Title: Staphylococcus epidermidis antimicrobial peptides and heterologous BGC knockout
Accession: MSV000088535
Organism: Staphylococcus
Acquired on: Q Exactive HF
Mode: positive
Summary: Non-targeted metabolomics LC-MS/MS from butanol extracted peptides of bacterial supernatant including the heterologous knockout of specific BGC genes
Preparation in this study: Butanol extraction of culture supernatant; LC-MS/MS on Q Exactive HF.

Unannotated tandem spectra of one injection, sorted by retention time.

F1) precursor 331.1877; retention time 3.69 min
140.157 443
194.098 485
203.107 814
218.917 999
243.174 413
303.309 556

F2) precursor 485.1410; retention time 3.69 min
236.118 100
258.011 104
263.129 231
275.093 82
313.067 177
349.149 101
365.074 999
401.788 91
441.842 202
485.138 144

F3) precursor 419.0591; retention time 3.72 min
165.024 127
178.033 153
190.069 148
206.063 434
207.071 999
214.068 97
218.097 127
298.981 97
341.028 399
419.059 932

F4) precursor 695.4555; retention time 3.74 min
90.036 58
149.954 67
220.257 85
256.313 67
303.307 64
303.340 167
367.180 112
695.457 999

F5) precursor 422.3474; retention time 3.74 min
74.097 247
191.072 127
206.064 270
207.069 999
208.075 948
235.217 114
303.314 231
332.028 128
344.028 615
362.039 110

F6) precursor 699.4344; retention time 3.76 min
217.851 162
241.110 49
255.089 47
257.105 36
259.121 50
269.106 189
333.172 40
351.184 173
369.195 999
387.206 461

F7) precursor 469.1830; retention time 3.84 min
133.065 999
150.023 94
158.977 98
176.943 91
196.016 123
219.130 111
239.022 60
319.115 226
426.958 136
469.182 903

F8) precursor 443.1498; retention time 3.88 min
188.107 318
202.122 757
217.148 116
217.174 293
231.162 256
309.054 135
321.053 93
365.117 349
440.843 126
443.150 999

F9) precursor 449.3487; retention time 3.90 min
57.071 115
74.097 951
209.128 29
292.202 45
293.186 52
302.186 82
376.259 999

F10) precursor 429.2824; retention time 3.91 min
64.050 16
91.058 50
105.859 19
133.065 19
151.876 16
167.055 37
303.318 26
387.236 139
413.306 18
429.282 999

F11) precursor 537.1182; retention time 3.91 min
267.065 999
271.060 272

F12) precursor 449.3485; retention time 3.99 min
57.071 109
74.097 977
209.128 24
292.202 31
293.186 44
302.186 68
376.259 999
449.349 26
